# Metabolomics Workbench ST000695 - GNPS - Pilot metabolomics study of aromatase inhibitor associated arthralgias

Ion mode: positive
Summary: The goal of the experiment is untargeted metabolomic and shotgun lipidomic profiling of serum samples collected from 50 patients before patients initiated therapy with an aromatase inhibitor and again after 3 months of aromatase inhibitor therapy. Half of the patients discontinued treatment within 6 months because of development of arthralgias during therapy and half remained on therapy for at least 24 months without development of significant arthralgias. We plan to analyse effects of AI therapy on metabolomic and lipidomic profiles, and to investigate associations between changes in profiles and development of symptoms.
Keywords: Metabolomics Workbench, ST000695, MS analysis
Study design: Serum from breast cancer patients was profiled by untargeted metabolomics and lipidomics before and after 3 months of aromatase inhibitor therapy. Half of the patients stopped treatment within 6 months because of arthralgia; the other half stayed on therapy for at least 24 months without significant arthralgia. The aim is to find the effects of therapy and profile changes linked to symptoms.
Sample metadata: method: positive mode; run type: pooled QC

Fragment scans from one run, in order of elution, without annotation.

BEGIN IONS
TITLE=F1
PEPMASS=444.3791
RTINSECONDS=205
59.0626 80
310.2126 3
323.2257 7
324.2258 14
342.2447 6
345.3513 2
381.3694 4
384.2479 4
409.3586 3
444.3776 100
END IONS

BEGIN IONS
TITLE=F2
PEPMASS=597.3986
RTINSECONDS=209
195.0348 5
219.1741 100
562.4870 11
580.3729 5
580.5001 5
597.4001 73
END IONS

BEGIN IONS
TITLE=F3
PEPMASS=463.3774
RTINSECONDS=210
177.0898 9
342.0195 8
387.3273 5
399.3530 7
417.3817 6
430.0906 6
445.3664 16
446.1065 14
446.1974 4
463.3773 100
END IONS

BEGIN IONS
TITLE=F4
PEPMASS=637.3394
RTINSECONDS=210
297.1259 2
353.1885 9
385.9610 2
393.0866 4
464.0066 5
525.2128 4
526.0159 6
581.2734 22
602.0878 3
637.3348 100
END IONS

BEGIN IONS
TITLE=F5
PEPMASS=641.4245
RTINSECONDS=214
59.0609 3
203.1432 9
219.1742 100
516.1487 3
519.1719 4
583.4102 9
606.1792 13
606.2197 7
624.3818 9
641.4290 76
END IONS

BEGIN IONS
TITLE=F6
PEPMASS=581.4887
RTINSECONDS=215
59.0624 18
184.0721 6
195.0369 23
281.2455 5
501.3818 5
525.3730 27
527.4904 9
546.4730 13
563.5019 13
581.4919 100
END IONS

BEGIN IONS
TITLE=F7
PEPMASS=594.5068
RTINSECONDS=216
279.2312 36
297.2440 5
405.3727 9
435.3427 4
477.3918 4
523.4517 14
541.4605 29
559.4695 100
577.4800 72
594.5027 22
END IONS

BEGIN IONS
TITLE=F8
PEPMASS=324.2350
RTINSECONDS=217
59.0518 2
69.0723 4
112.0792 21
123.1158 2
146.0631 12
186.0976 2
279.0928 9
289.2157 2
307.2209 3
324.2359 100
END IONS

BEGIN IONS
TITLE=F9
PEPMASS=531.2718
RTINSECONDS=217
117.0665 3
119.0851 46
133.0657 16
135.0789 3
263.1256 3
307.1250 3
397.1985 13
397.2185 5
411.1891 4
531.2730 100
END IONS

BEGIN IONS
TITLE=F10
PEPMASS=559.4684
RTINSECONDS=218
57.0763 1
59.0686 1
95.0875 1
163.1474 1
425.2145 7
503.2412 2
515.2960 6
541.4495 13
559.4703 100
END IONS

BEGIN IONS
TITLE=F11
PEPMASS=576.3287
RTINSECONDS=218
119.0860 43
133.0639 9
307.1179 10
397.2015 18
411.1833 6
531.2701 93
559.2933 20
559.4646 4
559.4861 5
576.3293 100
END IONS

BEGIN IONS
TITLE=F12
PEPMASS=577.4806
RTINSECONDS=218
119.0862 19
195.0362 8
279.2331 8
391.3576 18
398.2080 13
449.3599 7
532.2745 80
541.4449 11
559.4647 51
577.4752 100
END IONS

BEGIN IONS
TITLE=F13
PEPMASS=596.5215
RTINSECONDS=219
279.2370 4
419.3517 4
445.3843 4
515.4797 6
525.4598 6
525.4763 4
543.4730 49
561.4849 100
579.4930 52
596.5279 19
END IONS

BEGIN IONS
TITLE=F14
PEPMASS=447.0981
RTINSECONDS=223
147.0557 18
195.0322 34
207.0283 13
253.0744 10
253.1039 22
341.0251 100
371.0543 21
428.3725 18
429.0808 38
429.3706 13
END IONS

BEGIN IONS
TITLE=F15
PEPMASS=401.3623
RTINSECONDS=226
67.0557 8
109.1011 74
127.1101 10
177.1275 15
239.2324 7
289.0673 16
301.2771 7
325.2854 7
365.3388 56
383.3515 100
END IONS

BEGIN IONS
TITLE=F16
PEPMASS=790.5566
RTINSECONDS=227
184.0728 14
690.4641 3
772.5453 10
790.5550 100
END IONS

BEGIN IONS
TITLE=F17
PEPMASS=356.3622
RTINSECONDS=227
59.0626 100
59.0865 3
118.0776 3
121.1029 3
177.0865 3
249.1814 9
253.1431 18
298.3033 3
321.3197 6
339.3506 13
END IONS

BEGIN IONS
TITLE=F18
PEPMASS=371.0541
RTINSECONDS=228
59.0648 35
116.9679 47
134.9763 13
195.0356 78
232.9811 18
266.8788 14
267.0033 14
310.9929 28
355.0679 38
371.0556 100
END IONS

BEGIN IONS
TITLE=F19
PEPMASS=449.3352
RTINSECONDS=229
59.0632 100
116.9740 12
195.0379 10
255.0002 32
356.0765 13
414.3552 18
417.3282 16
431.0116 8
431.0739 8
449.3400 87
END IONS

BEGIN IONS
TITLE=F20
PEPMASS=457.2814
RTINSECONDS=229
232.9789 5
250.9837 5
323.2263 69
337.2447 6
341.2347 25
345.1624 18
396.9807 11
397.2594 20
401.2237 37
457.2845 100
END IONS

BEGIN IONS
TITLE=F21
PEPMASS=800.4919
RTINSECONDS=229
59.0630 3
135.0590 1
184.0727 3
429.0822 2
537.0284 2
687.1033 6
740.1171 2
765.2297 2
782.5555 11
800.4915 100
END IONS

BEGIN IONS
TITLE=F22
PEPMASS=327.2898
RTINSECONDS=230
59.0670 13
153.0708 9
168.0548 18
228.0938 21
251.0475 19
309.2737 37
309.2901 12
309.3211 8
310.3079 100
327.2923 28
END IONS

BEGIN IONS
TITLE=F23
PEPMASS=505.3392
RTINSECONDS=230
59.0623 28
89.0627 6
133.0615 14
195.0311 18
429.3661 7
447.3843 7
496.8845 18
505.3366 100
END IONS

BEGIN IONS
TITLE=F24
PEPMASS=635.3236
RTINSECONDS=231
163.1128 3
215.1462 2
219.1711 6
271.2105 3
335.1751 2
361.0972 3
467.1402 8
523.2031 18
579.2591 23
635.3248 100
END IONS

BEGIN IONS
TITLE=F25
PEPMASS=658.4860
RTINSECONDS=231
133.0696 2
177.0904 25
177.1288 1
309.1816 1
459.2585 4
459.2827 3
598.4229 4
598.4373 1
656.3617 4
658.4844 100
END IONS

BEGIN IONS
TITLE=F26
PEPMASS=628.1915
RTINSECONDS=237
223.0638 28
266.9995 15
281.0515 18
341.0183 17
355.0704 96
371.1016 100
429.0883 17
445.1201 30
593.1539 9
628.1940 45
END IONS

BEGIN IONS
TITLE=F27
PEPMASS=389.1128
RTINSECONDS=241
116.9685 23
134.9779 4
195.0360 100
371.0534 19
END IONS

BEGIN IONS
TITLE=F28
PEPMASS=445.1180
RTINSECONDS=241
59.0625 5
147.0626 5
149.0426 10
340.9913 8
341.0150 100
404.1247 51
404.1512 4
429.0771 15
429.0913 6
END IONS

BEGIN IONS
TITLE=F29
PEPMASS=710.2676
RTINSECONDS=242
100.1140 13
135.0633 33
197.0768 22
463.0001 13
525.0152 19
537.0195 100
599.0310 50
615.0615 37
675.0949 30
710.2643 55
END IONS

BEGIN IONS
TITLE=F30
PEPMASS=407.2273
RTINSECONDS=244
108.9798 10
136.9725 95
164.9669 81
182.9780 100
286.9728 9
295.1054 29
326.2285 10
390.1181 12
390.2777 14
407.2247 74
END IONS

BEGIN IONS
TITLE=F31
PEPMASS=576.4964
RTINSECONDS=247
123.1181 3
137.1352 3
173.1324 3
279.2317 63
375.3260 4
479.0768 4
523.4481 7
541.4583 13
559.4698 100
576.4928 68
END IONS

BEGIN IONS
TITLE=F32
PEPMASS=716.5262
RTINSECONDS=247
133.0663 4
149.0216 2
177.0911 20
326.3400 4
326.3660 1
391.2918 7
431.2289 1
681.2109 2
699.2418 2
716.5255 100
END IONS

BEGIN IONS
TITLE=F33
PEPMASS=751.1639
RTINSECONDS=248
59.0623 23
301.1447 3
360.1545 7
413.2662 43
413.2956 2
414.2702 7
570.7861 2
715.4247 7
751.1700 100
END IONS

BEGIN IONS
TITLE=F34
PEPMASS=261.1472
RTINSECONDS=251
98.9754 100
99.9830 53
139.9987 22
141.0050 13
149.1010 9
158.9960 67
159.9751 9
159.9988 54
160.0287 9
201.0465 5
END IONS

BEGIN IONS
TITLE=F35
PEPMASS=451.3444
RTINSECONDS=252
59.0626 77
60.0685 14
155.0714 2
217.1078 2
370.0279 10
451.3384 100
END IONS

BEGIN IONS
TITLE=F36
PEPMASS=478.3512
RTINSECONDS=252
70.0653 3
88.0775 58
207.0408 5
281.0511 11
371.0942 7
443.3515 5
461.3619 33
478.3527 100
END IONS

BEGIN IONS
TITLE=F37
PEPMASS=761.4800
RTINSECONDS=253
179.1065 2
184.0688 3
203.1427 5
219.1744 88
391.2830 3
688.3896 4
743.5056 3
744.4413 6
744.4794 12
761.4794 100
END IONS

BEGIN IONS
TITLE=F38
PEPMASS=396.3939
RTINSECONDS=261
55.0562 3
59.0634 100
101.0606 11
119.0721 3
149.0238 57
249.0765 8
261.1488 7
379.2119 33
379.3251 4
396.3947 39
END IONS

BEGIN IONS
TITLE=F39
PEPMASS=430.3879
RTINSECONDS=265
98.0971 1
156.1373 3
174.1490 12
239.2379 1
297.2793 13
311.2951 1
395.3485 2
412.3796 1
413.3585 1
430.3864 100
END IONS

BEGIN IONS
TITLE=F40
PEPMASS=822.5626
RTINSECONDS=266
184.0736 20
804.5491 100
822.5608 68
END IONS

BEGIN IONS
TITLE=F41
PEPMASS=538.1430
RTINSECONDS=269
207.0320 28
209.0112 3
223.0633 100
225.0424 13
281.0513 75
297.0821 11
299.0623 29
503.1069 11
521.1163 38
538.1439 27
END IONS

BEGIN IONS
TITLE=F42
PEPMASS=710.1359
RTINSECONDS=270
135.0644 40
463.0016 23
525.0275 23
537.0184 83
599.0349 100
615.0618 66
675.0960 28
693.1132 30
693.3664 11
710.1353 88
END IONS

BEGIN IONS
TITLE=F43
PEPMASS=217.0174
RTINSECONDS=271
83.0507 2
98.9751 3
98.9905 2
111.0466 4
155.0685 4
157.0122 2
158.0107 4
173.0806 12
175.9809 4
217.0184 100
END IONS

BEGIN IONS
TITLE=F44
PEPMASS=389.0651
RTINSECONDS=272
116.9681 26
134.9788 5
195.0352 100
329.0041 2
371.0515 19
389.0645 8
END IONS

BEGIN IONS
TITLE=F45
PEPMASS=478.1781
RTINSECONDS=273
207.0292 13
221.0831 20
223.0613 18
266.9996 19
281.0509 65
297.0809 31
299.0616 18
355.0682 77
371.0999 100
478.1743 26
END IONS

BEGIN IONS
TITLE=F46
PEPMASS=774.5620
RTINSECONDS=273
184.0729 23
756.5505 100
774.5611 63
END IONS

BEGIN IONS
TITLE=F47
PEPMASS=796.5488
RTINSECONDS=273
184.0731 10
459.3747 2
613.4548 2
613.4783 7
737.4761 12
778.5366 40
778.5878 1
793.9873 1
796.5449 100
END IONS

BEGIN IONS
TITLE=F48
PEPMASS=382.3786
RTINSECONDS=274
59.0628 100
87.0460 12
231.1534 9
324.3206 15
347.1809 22
347.2360 49
347.2891 11
365.2047 10
365.2663 12
365.2866 23
END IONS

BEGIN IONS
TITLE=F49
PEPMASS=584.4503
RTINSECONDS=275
133.0684 4
177.0901 51
195.0339 4
371.0492 4
371.2087 12
441.3186 4
549.4114 4
567.4135 4
567.4417 4
584.4514 100
END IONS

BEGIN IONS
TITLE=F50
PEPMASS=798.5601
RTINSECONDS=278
184.0728 20
780.5517 100
798.5571 58
END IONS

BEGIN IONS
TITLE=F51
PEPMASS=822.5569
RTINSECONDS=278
184.0740 22
350.1717 2
787.4960 2
787.5166 2
804.5499 100
822.5588 91
END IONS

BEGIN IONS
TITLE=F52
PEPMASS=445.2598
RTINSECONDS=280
179.0037 9
195.0330 9
247.0633 13
268.2652 9
312.2982 8
314.9938 8
427.2519 100
427.3583 17
428.2992 10
428.3728 18
END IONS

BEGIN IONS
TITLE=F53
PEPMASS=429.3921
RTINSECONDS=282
67.0555 7
109.1024 93
127.1131 20
165.0919 5
249.0689 6
267.2707 7
383.3320 8
393.3714 69
411.3850 100
412.3893 5
END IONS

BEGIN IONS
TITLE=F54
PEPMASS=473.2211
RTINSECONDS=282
147.0211 9
147.1176 3
165.0313 4
210.9928 2
229.0032 3
305.0353 4
361.0964 10
361.1937 3
417.1598 100
473.2224 48
END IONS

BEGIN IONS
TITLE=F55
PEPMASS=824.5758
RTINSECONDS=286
184.0737 22
621.3074 3
806.5649 100
824.5725 83
END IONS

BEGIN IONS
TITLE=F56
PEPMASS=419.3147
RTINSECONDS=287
57.0725 7
71.0874 17
85.1032 12
127.1484 16
149.0246 52
167.0332 5
275.1670 15
293.1768 20
363.1003 7
419.3135 100
END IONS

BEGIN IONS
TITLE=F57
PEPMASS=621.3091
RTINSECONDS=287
223.0522 13
271.2062 12
279.1150 15
335.1776 16
397.0605 5
433.1535 7
453.1229 24
509.1837 58
565.2466 42
621.3071 100
END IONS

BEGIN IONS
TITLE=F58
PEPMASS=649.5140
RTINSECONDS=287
125.0053 6
184.0730 100
643.2867 39
END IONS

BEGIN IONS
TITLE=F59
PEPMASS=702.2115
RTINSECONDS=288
223.0631 20
281.0512 23
297.0822 15
341.0173 36
355.0696 92
371.1007 87
429.0876 60
445.1189 60
667.1722 19
702.2115 100
END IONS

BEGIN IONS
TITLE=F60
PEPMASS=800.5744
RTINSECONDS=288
184.0735 22
782.5636 100
800.5725 62
END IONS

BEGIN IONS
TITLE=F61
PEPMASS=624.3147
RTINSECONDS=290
224.0525 2
337.1837 3
455.1285 4
456.1327 3
510.1941 3
511.1912 11
512.1933 16
567.2568 5
568.2548 15
624.3203 100
END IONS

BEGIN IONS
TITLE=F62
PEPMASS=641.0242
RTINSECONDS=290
454.1275 5
455.1301 7
510.1860 12
511.1910 30
512.1946 14
566.2534 5
567.2509 20
568.2540 13
623.3167 100
624.3195 83
END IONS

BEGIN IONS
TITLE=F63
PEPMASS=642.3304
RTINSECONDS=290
456.1317 2
457.1339 2
511.1904 3
512.1945 9
513.1985 12
568.2534 5
569.2601 12
624.3151 7
625.3246 100
END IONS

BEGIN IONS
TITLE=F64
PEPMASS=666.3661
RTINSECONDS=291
433.1544 3
453.1216 2
509.1817 13
565.2457 9
621.3098 100
666.3669 93
END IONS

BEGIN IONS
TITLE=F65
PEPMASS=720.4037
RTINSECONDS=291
83.0877 1
100.1126 12
184.0729 2
185.0764 1
565.2346 1
621.3094 6
660.2498 1
718.0812 1
718.1265 1
720.4137 100
END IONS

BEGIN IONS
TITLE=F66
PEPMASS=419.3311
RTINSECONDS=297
57.0728 9
71.0873 26
85.1024 15
127.1486 20
149.0234 100
167.0346 5
275.1648 26
293.1756 14
END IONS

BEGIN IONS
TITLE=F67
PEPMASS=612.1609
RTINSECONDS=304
223.0644 26
266.9999 13
281.0515 84
297.0839 46
299.0618 29
355.0704 100
371.1025 47
505.0784 11
595.1430 18
612.1649 82
END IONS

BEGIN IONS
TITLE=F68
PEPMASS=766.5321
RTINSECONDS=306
184.0753 7
308.2859 9
384.2571 6
385.2753 19
607.5166 16
748.5246 64
749.4496 10
749.4999 6
749.5385 10
766.5395 100
END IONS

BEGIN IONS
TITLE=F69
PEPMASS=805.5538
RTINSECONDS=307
219.1730 6
334.1756 10
352.1856 17
496.2789 6
552.3452 13
570.3539 17
745.4572 11
770.5128 66
788.5202 75
805.5509 100
END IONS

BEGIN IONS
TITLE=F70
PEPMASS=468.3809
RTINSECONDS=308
133.0863 11
283.1738 34
331.3275 16
433.2737 11
433.4206 11
451.3514 12
451.3728 19
451.4123 14
451.4590 18
468.3873 100
END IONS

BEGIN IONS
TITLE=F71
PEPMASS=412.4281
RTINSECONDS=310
59.0634 75
87.0463 13
148.8920 26
232.9772 13
293.0076 29
395.2669 28
395.3015 25
395.3549 14
395.3875 26
412.4238 100
END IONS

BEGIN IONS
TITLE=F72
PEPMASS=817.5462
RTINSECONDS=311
163.1121 6
219.1742 14
470.2256 5
526.2928 6
576.2689 12
632.3353 23
688.3926 59
744.4578 18
800.5175 9
817.5483 100
END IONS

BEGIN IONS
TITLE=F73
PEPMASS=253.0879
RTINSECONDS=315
59.0627 39
88.9382 2
114.9558 2
116.9683 75
134.9776 4
152.9922 3
195.0359 100
253.0889 11
END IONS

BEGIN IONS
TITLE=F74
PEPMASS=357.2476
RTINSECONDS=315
86.0963 4
124.9970 4
136.9307 4
162.9446 23
180.9580 4
195.0455 5
236.2562 3
340.3566 38
348.2490 26
357.2478 100
END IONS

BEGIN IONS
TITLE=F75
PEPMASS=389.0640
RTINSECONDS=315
116.9681 28
134.9784 4
195.0361 100
371.0547 18
389.0648 6
END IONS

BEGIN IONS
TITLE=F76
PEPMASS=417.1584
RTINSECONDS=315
162.9440 8
236.2302 4
271.1974 9
335.1774 13
339.2417 5
348.2437 25
357.2508 94
357.7495 9
361.0854 5
417.1589 100
END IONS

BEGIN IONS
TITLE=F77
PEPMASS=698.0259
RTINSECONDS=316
146.9798 3
474.4545 2
474.4635 2
514.4593 75
515.4656 5
638.4499 100
639.4564 9
698.0222 10
END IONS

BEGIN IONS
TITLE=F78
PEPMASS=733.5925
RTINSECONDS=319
184.0725 39
675.5430 100
715.5807 3
733.5901 60
END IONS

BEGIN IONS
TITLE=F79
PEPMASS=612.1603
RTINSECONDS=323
207.0324 11
223.0640 32
281.0516 84
297.0829 64
299.0616 26
355.0700 100
371.1016 7
373.0797 11
595.1367 25
612.1627 73
END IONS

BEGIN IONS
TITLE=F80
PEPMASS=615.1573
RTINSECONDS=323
281.0492 34
282.0528 46
283.0471 38
299.0802 29
300.0761 31
356.0695 35
357.0667 56
358.0677 50
598.1353 38
615.1580 100
END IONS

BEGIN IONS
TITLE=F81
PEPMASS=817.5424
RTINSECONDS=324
217.1580 13
219.1741 72
346.1774 16
564.3421 62
632.3303 16
688.3968 29
720.5352 6
744.4551 16
782.5086 30
817.5408 100
END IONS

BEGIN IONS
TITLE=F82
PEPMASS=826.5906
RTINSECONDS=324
184.0733 15
808.5809 100
826.5895 67
END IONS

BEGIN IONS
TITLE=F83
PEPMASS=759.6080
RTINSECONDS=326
184.0735 29
701.5567 100
END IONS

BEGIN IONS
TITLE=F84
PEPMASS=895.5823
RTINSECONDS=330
184.0736 17
701.5572 100
895.5903 19
END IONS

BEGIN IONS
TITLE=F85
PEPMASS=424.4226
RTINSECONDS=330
59.0632 100
89.0674 3
95.0842 3
101.0705 9
149.0218 5
230.2462 8
239.1423 6
407.2552 11
407.3292 4
424.4250 59
END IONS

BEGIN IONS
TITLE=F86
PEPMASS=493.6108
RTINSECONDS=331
165.0919 7
195.0332 19
251.0415 10
308.1106 26
363.1689 25
364.1808 19
420.2388 19
430.3716 100
448.3485 21
476.2970 36
END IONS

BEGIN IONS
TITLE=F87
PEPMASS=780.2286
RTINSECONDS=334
355.0683 10
357.0674 20
372.1005 9
373.0989 21
374.0963 10
375.0938 8
431.0867 10
447.1174 10
745.1899 20
780.2271 100
END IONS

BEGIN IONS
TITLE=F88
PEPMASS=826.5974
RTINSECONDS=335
184.0733 21
643.4677 10
767.4598 10
808.5809 100
END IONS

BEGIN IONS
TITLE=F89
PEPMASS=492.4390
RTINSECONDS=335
165.0929 7
251.0405 16
307.1100 8
363.1688 61
419.2321 34
429.3684 95
447.3385 16
475.2879 82
475.3124 11
492.4398 100
END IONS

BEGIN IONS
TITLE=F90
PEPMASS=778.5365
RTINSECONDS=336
355.0692 100
356.0698 54
357.0674 93
371.1011 93
372.1010 52
373.0992 94
431.0860 59
447.1176 62
743.1914 81
778.5337 96
END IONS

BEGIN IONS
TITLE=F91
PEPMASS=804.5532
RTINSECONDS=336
184.0733 21
801.9670 1
804.5496 100
END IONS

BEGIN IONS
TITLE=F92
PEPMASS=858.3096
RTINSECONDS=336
100.1127 12
522.9779 2
534.9702 14
596.9736 7
673.0601 4
685.0549 18
747.0760 4
751.0898 2
798.1588 2
858.3055 100
END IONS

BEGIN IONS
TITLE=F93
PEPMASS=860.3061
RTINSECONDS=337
100.1125 11
184.0733 9
535.9695 3
536.9646 5
598.9766 5
675.0441 3
687.0571 18
800.1345 4
843.4636 6
860.3093 100
END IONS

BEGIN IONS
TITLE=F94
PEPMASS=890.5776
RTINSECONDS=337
327.2887 4
613.5162 100
873.5436 17
890.5746 19
END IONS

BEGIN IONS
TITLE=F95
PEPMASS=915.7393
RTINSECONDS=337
469.3622 100
721.5825 13
915.7288 27
END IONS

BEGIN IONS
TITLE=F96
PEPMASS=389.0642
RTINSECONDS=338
116.9682 26
134.9791 4
195.0363 100
371.0545 18
389.0651 6
END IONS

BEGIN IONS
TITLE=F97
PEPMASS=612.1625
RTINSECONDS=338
207.0325 8
223.0634 28
266.9988 6
281.0506 59
297.0821 36
299.0602 18
355.0700 73
371.1005 18
595.1370 32
612.1638 100
END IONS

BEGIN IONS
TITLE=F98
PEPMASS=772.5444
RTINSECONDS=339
184.0732 15
355.0704 2
529.4724 1
652.4785 1
653.4708 2
711.5373 1
712.5397 13
721.2002 1
770.0887 1
772.5480 100
END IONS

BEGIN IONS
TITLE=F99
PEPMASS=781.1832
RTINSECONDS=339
184.0733 36
356.0689 2
357.0644 3
358.0697 3
373.0999 3
374.0999 3
432.0874 2
448.1181 2
746.1893 5
781.1933 100
END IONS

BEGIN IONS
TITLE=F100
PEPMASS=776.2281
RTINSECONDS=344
281.0508 13
341.0171 11
355.0689 37
371.1013 37
429.0888 18
445.1172 18
503.1088 12
519.1438 6
741.1894 11
776.2279 100
END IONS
